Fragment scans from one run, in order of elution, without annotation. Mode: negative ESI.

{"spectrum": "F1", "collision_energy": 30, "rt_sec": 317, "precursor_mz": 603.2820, "mzs": [161.0247,179.0331,603.2835], "intensities": [85,34,100]}

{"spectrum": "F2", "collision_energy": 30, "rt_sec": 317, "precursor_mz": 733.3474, "mzs": [161.0257,179.0352,220.2935,689.3566], "intensities": [21,9,6,100]}

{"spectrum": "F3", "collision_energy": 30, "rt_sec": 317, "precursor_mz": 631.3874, "mzs": [631.3880], "intensities": [100]}

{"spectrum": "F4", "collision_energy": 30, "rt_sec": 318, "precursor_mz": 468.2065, "mzs": [164.0725,388.2513], "intensities": [64,100]}

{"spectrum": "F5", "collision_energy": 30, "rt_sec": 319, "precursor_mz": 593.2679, "mzs": [121.0285,209.0443,225.0056,593.2655], "intensities": [17,21,16,100]}

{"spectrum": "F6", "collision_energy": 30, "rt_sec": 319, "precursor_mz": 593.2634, "mzs": [121.0285,593.2660], "intensities": [5,100]}

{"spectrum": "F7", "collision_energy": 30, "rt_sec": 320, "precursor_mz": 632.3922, "mzs": [489.1078,632.3893], "intensities": [7,100]}

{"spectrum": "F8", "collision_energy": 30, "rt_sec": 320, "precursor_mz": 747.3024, "mzs": [173.0449,335.0785,381.0818,543.1115,585.2759,747.3011], "intensities": [100,45,20,45,30,28]}

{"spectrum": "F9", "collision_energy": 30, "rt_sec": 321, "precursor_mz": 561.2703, "mzs": [161.0241,561.2706], "intensities": [100,25]}

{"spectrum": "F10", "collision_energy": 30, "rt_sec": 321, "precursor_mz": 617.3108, "mzs": [161.0444,377.5355,529.3047], "intensities": [48,23,100]}

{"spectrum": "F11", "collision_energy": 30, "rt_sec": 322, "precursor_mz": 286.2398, "mzs": [258.1538], "intensities": [100]}

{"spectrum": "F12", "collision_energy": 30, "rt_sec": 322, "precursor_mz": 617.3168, "mzs": [411.2173,443.2419,529.3015,571.3159], "intensities": [46,67,100,51]}

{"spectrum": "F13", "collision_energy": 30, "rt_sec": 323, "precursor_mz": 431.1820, "mzs": [259.1353], "intensities": [100]}

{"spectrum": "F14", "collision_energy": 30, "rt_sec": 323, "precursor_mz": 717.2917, "mzs": [173.0446,179.0371,335.0781,339.0498,351.0687,381.2071,513.1022,555.2605,717.2859], "intensities": [28,8,100,23,13,40,42,21,32]}

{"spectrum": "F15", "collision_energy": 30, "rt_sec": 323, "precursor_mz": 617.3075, "mzs": [274.8356,365.0158,383.2416,529.3055,571.3087], "intensities": [26,29,55,100,46]}

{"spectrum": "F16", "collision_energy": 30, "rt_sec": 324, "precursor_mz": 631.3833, "mzs": [631.3853], "intensities": [100]}

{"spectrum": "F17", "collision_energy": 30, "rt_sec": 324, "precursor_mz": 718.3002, "mzs": [173.0445,335.0764,513.1009,718.2933], "intensities": [48,100,41,60]}

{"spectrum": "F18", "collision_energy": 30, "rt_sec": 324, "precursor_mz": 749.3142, "mzs": [173.0451,555.2590,717.2899], "intensities": [83,50,100]}

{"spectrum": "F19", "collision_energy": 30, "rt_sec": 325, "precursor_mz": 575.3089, "mzs": [293.2126], "intensities": [100]}

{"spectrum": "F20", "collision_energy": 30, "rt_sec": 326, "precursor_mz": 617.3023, "mzs": [529.3008], "intensities": [100]}

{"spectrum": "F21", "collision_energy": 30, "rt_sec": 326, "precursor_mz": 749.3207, "mzs": [155.0364,173.0457,335.0781,717.2924], "intensities": [46,100,70,77]}

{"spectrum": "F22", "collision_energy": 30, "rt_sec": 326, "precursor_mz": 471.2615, "mzs": [372.6399], "intensities": [100]}

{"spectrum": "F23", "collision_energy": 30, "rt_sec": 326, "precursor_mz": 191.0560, "mzs": [148.8488], "intensities": [100]}

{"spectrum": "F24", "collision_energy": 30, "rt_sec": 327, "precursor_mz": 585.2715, "mzs": [207.0308,585.2700], "intensities": [100,99]}

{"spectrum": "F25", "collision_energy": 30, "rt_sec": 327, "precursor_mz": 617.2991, "mzs": [173.0443,529.3051,617.2967], "intensities": [81,100,57]}

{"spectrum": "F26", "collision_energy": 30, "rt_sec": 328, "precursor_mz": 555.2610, "mzs": [173.0453,177.0180,381.2063], "intensities": [54,74,100]}

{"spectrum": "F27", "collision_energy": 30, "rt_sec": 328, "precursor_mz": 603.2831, "mzs": [161.0242,173.0468,585.2637,603.2834], "intensities": [100,36,40,41]}

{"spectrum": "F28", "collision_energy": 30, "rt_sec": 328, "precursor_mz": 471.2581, "mzs": [471.2391], "intensities": [100]}

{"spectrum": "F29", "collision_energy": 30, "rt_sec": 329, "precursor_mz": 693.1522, "mzs": [339.0500], "intensities": [100]}

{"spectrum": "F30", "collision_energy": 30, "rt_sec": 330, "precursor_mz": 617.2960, "mzs": [173.0454,304.3868,585.2683], "intensities": [100,23,53]}

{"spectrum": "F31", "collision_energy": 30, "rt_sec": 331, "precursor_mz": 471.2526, "mzs": [161.0252], "intensities": [100]}

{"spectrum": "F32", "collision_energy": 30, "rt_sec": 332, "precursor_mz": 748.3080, "mzs": [586.2761], "intensities": [100]}

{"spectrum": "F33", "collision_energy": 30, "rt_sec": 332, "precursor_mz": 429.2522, "mzs": [158.1846], "intensities": [100]}

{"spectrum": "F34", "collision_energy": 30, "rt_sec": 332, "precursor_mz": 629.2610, "mzs": [135.0446,161.0234,585.2716], "intensities": [14,33,100]}

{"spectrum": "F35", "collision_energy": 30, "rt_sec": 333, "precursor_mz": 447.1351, "mzs": [149.0009,161.0239,279.2338,447.1335], "intensities": [12,49,16,100]}

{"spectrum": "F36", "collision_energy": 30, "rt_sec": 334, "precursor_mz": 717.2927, "mzs": [173.0447,179.0342,335.0781,339.0562,351.0698,381.2060,513.1083,537.2485,555.2612,578.9128,717.2949], "intensities": [100,19,61,11,19,51,44,9,59,5,33]}

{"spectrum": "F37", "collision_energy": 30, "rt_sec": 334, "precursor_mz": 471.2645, "mzs": [314.0797], "intensities": [100]}

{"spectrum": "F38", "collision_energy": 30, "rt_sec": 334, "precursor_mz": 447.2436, "mzs": [152.9970,161.0235,279.2337], "intensities": [61,100,63]}

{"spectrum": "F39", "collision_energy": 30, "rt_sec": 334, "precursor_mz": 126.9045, "mzs": [126.9041], "intensities": [100]}

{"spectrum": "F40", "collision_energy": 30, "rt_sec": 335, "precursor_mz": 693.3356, "mzs": [249.1851,339.0539,397.1351], "intensities": [94,100,95]}

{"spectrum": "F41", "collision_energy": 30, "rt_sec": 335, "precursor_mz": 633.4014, "mzs": [633.3997], "intensities": [100]}

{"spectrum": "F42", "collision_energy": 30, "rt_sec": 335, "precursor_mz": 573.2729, "mzs": [173.0442,351.0707], "intensities": [100,98]}

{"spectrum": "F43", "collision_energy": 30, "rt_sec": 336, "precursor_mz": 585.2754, "mzs": [173.0460], "intensities": [100]}

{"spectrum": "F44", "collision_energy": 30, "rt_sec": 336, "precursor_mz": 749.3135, "mzs": [173.0444,335.0768,351.0720,413.2282,555.2620], "intensities": [52,100,44,39,63]}

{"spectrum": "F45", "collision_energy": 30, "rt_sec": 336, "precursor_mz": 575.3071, "mzs": [529.3005], "intensities": [100]}

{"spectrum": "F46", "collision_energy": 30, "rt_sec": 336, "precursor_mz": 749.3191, "mzs": [173.0453,335.0761,378.2260,513.1037,555.2632,717.2867], "intensities": [100,70,16,86,79,73]}

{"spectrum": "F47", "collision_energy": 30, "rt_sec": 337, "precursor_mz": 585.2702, "mzs": [161.0250,207.0299,585.2679], "intensities": [64,54,100]}

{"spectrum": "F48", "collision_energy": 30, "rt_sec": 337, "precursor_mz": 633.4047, "mzs": [633.4026], "intensities": [100]}

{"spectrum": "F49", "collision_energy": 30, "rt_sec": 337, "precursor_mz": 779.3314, "mzs": [173.0425,585.2712,747.3011], "intensities": [90,100,45]}

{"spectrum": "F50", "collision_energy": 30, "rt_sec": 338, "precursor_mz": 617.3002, "mzs": [173.0457,191.0550,524.4963], "intensities": [100,68,28]}

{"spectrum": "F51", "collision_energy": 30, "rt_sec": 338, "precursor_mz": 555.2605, "mzs": [105.0358,133.0286,173.0461,177.0195,215.0559,351.0741,381.2056], "intensities": [20,32,100,58,44,23,82]}

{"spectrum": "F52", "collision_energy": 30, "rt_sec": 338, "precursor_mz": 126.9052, "mzs": [126.9049], "intensities": [100]}

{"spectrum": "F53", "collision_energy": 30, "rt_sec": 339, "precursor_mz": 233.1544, "mzs": [233.1559], "intensities": [100]}

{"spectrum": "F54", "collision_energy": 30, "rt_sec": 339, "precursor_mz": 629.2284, "mzs": [161.0235,468.1827,585.2725,629.2207], "intensities": [68,58,100,71]}

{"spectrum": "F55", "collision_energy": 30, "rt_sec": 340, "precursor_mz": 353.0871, "mzs": [191.0558], "intensities": [100]}

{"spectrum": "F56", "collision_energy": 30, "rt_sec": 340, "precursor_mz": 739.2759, "mzs": [384.1718,535.0798,686.7274], "intensities": [83,100,24]}

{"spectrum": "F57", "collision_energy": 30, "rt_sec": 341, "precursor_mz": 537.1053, "mzs": [201.0180,375.0673], "intensities": [36,100]}

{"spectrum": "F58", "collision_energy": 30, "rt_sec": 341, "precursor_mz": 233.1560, "mzs": [233.1533], "intensities": [100]}

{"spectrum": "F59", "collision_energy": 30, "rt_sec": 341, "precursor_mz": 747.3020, "mzs": [173.0461,179.0340,367.0997,411.2217,543.1162,585.2722,747.3069], "intensities": [33,42,20,48,23,100,23]}

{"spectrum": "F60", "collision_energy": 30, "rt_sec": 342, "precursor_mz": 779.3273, "mzs": [173.0475,543.1184,747.3030], "intensities": [55,33,100]}

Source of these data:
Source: Ipomoea batatas
Instrument: Shimadzu LCMS-9030
Sample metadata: strain: Jane; material: leaves; extract: 80% methanol; method: reversed-phase C18, negative mode, Shimadzu LCMS-9030 qTOF; number: 4; chromatography: Reversed phase; Shim pack Velox C18 (100 x 2.1 mm, 2.7 um)
Dataset: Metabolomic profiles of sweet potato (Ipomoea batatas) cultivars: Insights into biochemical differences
